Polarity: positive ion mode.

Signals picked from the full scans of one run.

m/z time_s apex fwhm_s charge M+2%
799.304 267 3.4e2 3 1 -
207.134 272 3.9e2 4 1 -
225.145 272 2.2e2 3 - -
440.096 273 1.7e2 3 - -
632.056 275 2.0e2 4 1 -
433.092 276 2.8e3 4 - -
580.153 276 2.1e3 4 1 7
434.102 276 8.1e2 5 1 -
528.038 276 1.9e2 4 1 -
503.173 278 2.1e2 4 1 -
219.097 281 2.2e2 4 - -
158.960 283 1.9e2 59 1 -
237.107 284 1.7e2 3 - -
443.099 286 2.1e2 4 - -
436.163 287 1.3e3 4 1 5
441.119 287 8.1e2 4 1 -
472.049 287 6.2e2 4 - -
457.094 287 4.9e2 4 1 18
257.096 287 4.8e2 4 - -
473.054 287 3.6e2 4 1 -
450.181 287 3.4e2 4 1 -
123.042 287 2.4e2 4 - -
837.264 287 2.4e2 3 1 -
419.140 287 2.1e2 4 - -
464.196 287 1.8e2 5 - -
155.067 287 5.4e2 4 - -
207.045 292 2.0e3 4 - -
340.067 292 9.6e2 5 - -
698.163 292 9.1e2 4 1 -
1075.114 292 1.4e3 4 1 31
1415.181 292 1.0e3 4 1 38
323.066 292 9.1e2 3 1 -
341.076 292 8.4e2 4 1 -
208.069 292 8.2e2 5 - -
207.406 292 7.7e2 3 - -
207.479 292 6.9e2 4 - -
1045.154 292 6.7e2 5 1 21
681.135 292 6.4e2 3 1 -
225.072 292 4.7e2 5 1 -
175.035 292 4.1e2 6 - -
703.116 292 3.6e2 4 1 -
527.087 292 3.4e2 4 - -
207.284 292 3.2e2 3 - -
512.187 292 2.8e2 5 1 -
1385.214 292 2.8e2 4 1 36
633.082 292 2.6e2 4 1 -
1019.179 292 2.4e2 3 1 -
383.100 292 2.4e2 5 - -
1021.192 292 2.2e2 3 1 -
379.031 292 2.0e2 4 1 -
700.131 292 2.0e2 3 - -
1038.222 292 1.8e2 4 1 -
647.096 293 2.6e3 5 1 11
679.124 293 4.4e2 4 1 -
1074.109 293 4.0e2 5 - -
517.115 293 3.9e2 4 1 12
987.160 293 2.9e2 3 1 21
545.108 293 2.0e2 4 - -
1414.178 293 1.8e2 5 - -
719.085 293 1.7e2 4 - -
469.165 294 2.6e2 5 1 -
365.160 296 3.0e2 4 1 -
365.036 296 1.7e2 9 - -
734.049 297 6.6e2 4 - -
705.096 297 6.1e2 4 1 11
699.167 297 2.0e2 4 - -
207.048 297 1.8e3 3 - -
735.054 297 1.6e3 4 1 24
358.100 297 1.2e3 5 1 5
207.410 297 3.8e2 3 - -
207.477 297 3.0e2 3 - -
719.075 297 2.6e2 4 - -
325.048 298 3.8e2 9 1 -
394.995 298 3.1e2 7 1 24
363.058 298 2.3e2 5 1 -
339.062 298 2.1e2 9 - -
435.010 298 3.5e2 6 - -
436.014 298 2.2e2 6 1 -
747.289 318 1.8e2 5 1 17
1202.339 324 3.4e2 5 1 27
592.155 324 2.0e2 6 1 22
575.152 325 1.9e3 5 1 9
465.080 325 4.5e2 5 1 14
610.191 330 2.2e2 6 1 -
575.154 341 3.4e2 7 - -
777.301 342 3.9e2 6 1 -
592.155 343 1.7e2 7 1 -
369.106 344 7.8e2 6 - -
603.260 344 2.7e2 7 1 16
236.107 353 1.2e3 5 - -
398.154 353 8.9e2 7 1 15
451.064 353 4.3e2 7 1 15
218.101 353 1.7e2 6 - -
238.109 353 1.6e2 6 - -
875.246 354 2.8e2 6 1 34
532.024 354 2.8e2 7 1 51
138.126 354 2.4e2 7 1 -
237.113 354 2.1e2 7 - -
202.123 354 1.8e2 8 - -
422.111 354 1.8e2 7 1 -
369.110 359 1.9e2 4 1 -
369.106 362 1.7e2 5 - -
575.158 369 2.3e2 5 - -
535.161 370 1.8e2 8 1 -
575.154 375 1.9e2 12 1 -
543.187 379 2.5e2 9 1 -
369.107 389 1.9e2 9 - -
661.223 498 1.6e2 10 1 36
158.960 499 2.7e2 359 1 -
675.237 530 2.2e2 13 1 39
105.068 535 4.6e2 12 1 -
791.343 535 3.9e2 8 1 -
474.230 535 3.4e2 11 1 -
466.204 535 3.3e2 7 1 8
432.223 535 1.7e2 35 - -
281.095 535 1.6e2 11 - -
387.159 536 2.6e3 20 - -
404.191 536 1.1e3 7 1 7
388.169 536 1.0e3 12 1 -
790.344 536 9.5e2 6 1 15
267.116 536 3.1e2 10 1 -
489.218 536 2.4e2 6 1 -
486.079 536 2.0e2 11 - -
826.227 536 1.9e2 4 - -
425.122 536 1.6e2 12 - -
267.117 536 2.9e2 4 1 -
121.063 536 2.7e2 12 1 -
418.207 537 3.7e2 35 - -
288.281 554 3.8e2 9 1 -
346.284 601 2.7e2 16 1 -
191.177 601 1.7e2 12 1 -
135.115 601 1.7e2 28 1 -
376.293 608 2.4e2 23 1 8
390.307 608 3.2e2 35 - -
381.249 609 1.8e2 13 1 -
346.284 631 1.6e2 20 - -
655.251 863 2.9e2 15 1 -
256.257 874 4.3e2 17 - -
637.277 876 1.2e3 10 1 -
639.270 878 2.1e2 9 1 -
654.304 882 3.1e2 11 - -
282.258 888 1.7e3 13 - -
283.274 890 6.8e2 14 - -
639.252 894 1.8e2 15 1 -
354.323 898 2.2e2 15 1 -
336.315 899 1.6e2 15 - -
637.239 902 1.7e2 11 - -
679.160 902 1.6e2 11 - -
622.251 902 3.4e3 11 1 -
1241.474 902 1.2e3 10 1 32
653.235 902 2.0e2 11 - -
1240.468 903 2.2e2 10 - -
678.168 903 1.6e2 10 - -
621.228 903 7.2e3 9 - -
620.236 903 1.9e3 12 - -
313.264 903 1.6e2 3 - -
624.255 904 2.1e2 11 - -
677.162 906 3.1e2 11 - -
796.486 906 1.8e2 9 1 -
643.228 907 2.0e2 12 1 -
669.229 907 1.9e2 11 - -
492.437 907 1.9e2 40 1 -
480.435 908 2.1e2 80 - -
466.420 911 1.6e2 49 - -
143.960 911 1.6e2 61 - -
111.015 912 9.3e2 133 - -
614.478 913 1.6e2 9 - -
112.014 914 5.6e2 56 - -
668.257 914 2.0e2 9 - -
669.262 914 7.3e2 9 1 14
468.432 915 1.9e2 29 - -
593.251 916 4.4e2 9 1 12
111.520 916 1.9e2 54 - -
184.983 917 2.8e2 70 1 -
371.090 917 2.2e2 8 - -
100.507 918 2.8e2 45 - -
506.450 918 2.3e2 76 - -
371.093 918 2.0e2 4 - -
494.452 919 2.6e2 72 - -
482.447 920 2.4e2 23 - -
139.987 921 3.0e2 55 - -
492.433 923 1.7e2 60 - -
810.499 924 2.1e2 8 - -
468.421 924 1.8e2 4 - -
496.461 925 2.9e2 18 - -
466.414 926 2.0e2 48 - -
454.389 926 1.7e2 5 - -
334.302 928 1.9e2 14 - -
576.521 928 1.7e2 14 1 -
468.432 929 1.6e2 12 - -
484.467 930 1.6e2 32 - -
532.465 931 2.0e2 42 1 -
508.466 932 2.8e2 80 - -
496.462 932 2.6e2 48 - -
570.454 933 1.8e2 6 - -
482.449 935 2.1e2 13 - -
510.479 936 2.9e2 61 - -
614.487 937 1.8e2 4 1 -
520.465 939 2.6e2 82 - -
534.480 939 3.0e2 61 - -
576.520 939 2.4e2 3 1 -
338.332 939 1.7e2 13 1 -
669.261 941 9.7e2 7 1 -
586.497 942 1.7e2 12 - -
548.495 943 2.9e2 48 - -
668.254 943 2.2e2 7 - -
546.479 944 2.1e2 72 - -
524.494 945 3.0e2 62 - -
562.508 945 2.9e2 94 - -
560.494 945 2.3e2 57 1 -
570.453 945 2.2e2 13 1 -
523.477 945 1.7e2 36 - -
395.207 946 4.0e2 9 1 51
518.449 946 1.9e2 60 - -
528.402 946 2.2e2 50 - -
454.380 946 1.8e2 11 - -
574.508 947 2.2e2 40 - -
550.510 947 3.3e2 71 1 -
554.535 948 1.8e2 11 - -
535.470 948 1.6e2 6 - -
538.509 948 3.1e2 74 - -
536.495 949 3.5e2 67 - -
540.524 949 2.3e2 48 1 -
588.523 949 2.1e2 43 - -
532.459 949 2.1e2 54 - -
526.513 949 1.9e2 13 - -
563.507 949 1.8e2 8 - -
408.914 949 1.7e2 9 1 63
565.524 949 1.7e2 61 - -
522.480 949 3.1e2 79 - -
576.520 950 2.7e2 138 1 -
592.551 950 2.0e2 29 - -
526.413 951 1.7e2 5 - -
498.481 951 1.6e2 75 - -
577.517 951 1.6e2 5 - -
468.407 951 2.0e2 6 - -
537.496 952 1.7e2 49 - -
563.512 952 1.7e2 8 - -
535.475 953 1.6e2 11 - -
552.524 954 3.0e2 56 - -
531.395 955 3.2e2 9 - -
564.524 955 3.1e2 62 - -
482.426 955 2.4e2 8 - -
572.456 955 2.4e2 23 - -
284.283 956 9.3e2 7 - -
285.291 956 2.8e2 8 1 -
580.552 956 2.5e2 67 - -
566.536 956 2.8e2 144 - -
602.534 957 1.9e2 25 - -
623.260 959 3.9e2 6 1 -
570.451 959 2.1e2 12 1 -
622.251 959 2.0e2 6 3 -
549.485 960 1.8e2 5 - -
482.420 960 2.5e2 8 - -
311.302 961 1.4e3 8 1 -
310.809 961 5.3e2 5 - -
619.583 961 3.7e2 7 - -
620.586 961 2.9e2 7 - -
293.275 961 2.8e2 7 1 -
310.575 961 1.8e2 4 - -
310.278 961 2.2e3 6 - -
614.489 961 2.5e2 24 - -
590.537 964 2.4e2 82 1 -
494.446 964 1.9e2 11 - -
531.414 964 1.6e2 6 - -
592.552 964 2.4e2 64 - -
510.476 965 2.2e2 17 - -
588.520 966 1.9e2 35 - -
468.400 966 1.6e2 4 - -
578.538 967 2.8e2 91 - -
534.482 967 2.2e2 10 - -
570.446 967 2.1e2 18 1 -
602.535 967 1.7e2 20 - -
568.551 968 2.2e2 44 - -
608.578 968 1.9e2 54 - -
551.508 968 1.8e2 23 - -
560.493 968 1.7e2 8 - -
616.546 969 1.7e2 10 - -
337.319 970 4.8e2 7 - -
336.310 970 1.4e3 7 - -
319.288 970 3.7e2 6 1 -
482.419 971 2.3e2 4 - -
319.291 971 3.4e2 7 1 -
572.448 972 2.0e2 9 - -
468.393 973 1.8e2 19 - -
586.483 974 1.7e2 3 - -
494.443 974 1.6e2 13 - -
628.170 976 4.1e2 4 - -
630.170 976 1.9e2 3 1 28
642.188 976 1.7e2 3 1 46
606.256 977 1.7e3 8 - -
496.454 978 1.6e2 5 - -
1213.522 979 4.0e3 4 1 30
1212.506 979 6.5e2 5 - -
629.247 979 3.6e2 4 - -
673.260 979 1.9e2 5 1 -
1235.496 979 1.8e2 4 1 39
607.230 979 8.1e3 3 - -
608.266 979 6.1e3 6 1 5
655.249 979 7.5e2 5 1 18
607.855 979 3.7e2 3 - -
607.972 979 3.5e2 3 - -
623.260 979 2.9e2 5 1 14
622.254 979 2.5e2 5 - -
671.243 979 2.1e2 6 1 -
638.251 979 1.8e2 5 - -
639.255 980 6.6e2 5 1 22
920.644 980 2.0e2 7 1 -
614.471 980 1.6e2 3 - -
876.618 981 3.0e2 7 1 25
536.490 981 2.2e2 23 - -
585.433 982 2.8e2 5 - -
524.493 982 2.0e2 8 - -
926.539 982 1.5e3 4 1 19
931.494 982 4.7e2 5 1 20
900.484 982 2.6e2 5 1 -
510.471 983 1.6e2 5 - -
832.594 983 3.5e2 8 1 29
554.535 984 1.8e2 30 - -
837.554 984 1.7e2 8 - -
510.476 984 1.7e2 16 - -
582.565 984 1.7e2 40 - -
440.345 986 2.4e2 56 - -
788.571 986 4.4e2 7 1 26
793.528 987 1.9e2 9 1 30
454.369 987 1.7e2 13 - -
744.549 987 5.2e2 7 1 -
749.506 988 1.9e2 7 1 -
522.476 989 1.8e2 14 - -
700.528 989 5.8e2 8 1 -
447.307 990 2.3e2 4 - -
572.443 990 2.1e2 4 - -
564.520 991 2.3e2 16 - -
524.485 991 1.9e2 3 - -
656.504 991 5.6e2 8 1 -
101.068 992 4.4e2 134 1 -
324.315 992 2.1e2 5 1 -
608.577 992 1.8e2 20 1 -
614.485 992 2.8e2 12 - -
572.419 994 1.6e2 12 - -
454.359 994 1.6e2 4 - -
612.480 994 5.1e2 8 1 51
667.169 994 1.8e2 4 - -
568.457 995 4.5e2 8 1 -
528.396 995 2.4e2 51 - -
573.417 995 1.8e2 6 - -
624.175 995 2.1e2 7 1 51
526.418 995 1.7e2 2 - -
524.439 996 3.7e2 4 - -
610.157 997 1.4e3 8 1 46
468.395 997 1.6e2 4 - -
524.451 997 4.5e2 5 1 -
485.364 998 2.2e2 13 1 -
441.343 998 1.9e2 9 - -
494.442 998 1.8e2 55 - -
480.415 998 2.5e2 12 1 80
529.399 998 2.2e2 25 - -
572.434 999 1.8e2 6 - -
392.274 1000 6.6e2 4 - -
413.251 1000 5.6e2 4 1 -
391.265 1000 1.9e3 4 - -
149.020 1000 4.9e2 5 1 -
279.151 1000 2.7e2 4 - -
167.031 1000 1.6e2 5 - -
393.290 1001 2.5e2 8 - -
393.285 1001 2.7e2 4 - -
371.298 1002 3.0e2 5 1 -
564.523 1002 2.1e2 3 - -
572.444 1003 2.0e2 8 - -
524.477 1006 2.2e2 5 - -
454.365 1008 1.8e2 13 - -
522.474 1008 1.8e2 18 - -
538.496 1009 1.9e2 5 - -
612.497 1009 1.7e2 8 - -
578.531 1009 2.1e2 7 - -
536.488 1010 2.1e2 15 - -
658.488 1010 1.9e2 7 - -
440.345 1010 2.6e2 23 - -
572.442 1011 2.2e2 13 - -
524.488 1011 1.8e2 4 - -
536.142 1012 1.1e3 6 1 40
596.574 1015 1.6e2 9 - -
769.452 1016 1.2e3 6 1 17
785.425 1016 3.2e2 6 1 29
743.404 1016 2.9e2 6 1 -
815.501 1016 2.4e2 3 1 -
614.482 1016 2.3e2 6 - -
789.439 1016 1.6e2 4 - -
764.492 1017 7.5e3 4 1 14
585.426 1017 1.9e3 4 1 -
778.511 1017 1.4e3 4 1 17
738.444 1017 8.9e2 5 1 18
834.533 1017 8.3e2 4 1 25
698.416 1017 5.4e2 5 1 -
790.506 1017 4.9e2 4 1 -
808.514 1017 4.4e2 4 1 52
1515.908 1017 4.0e2 4 1 55
792.522 1017 3.8e2 4 1 22
720.384 1017 3.6e2 5 1 -
848.544 1017 3.5e2 4 1 -
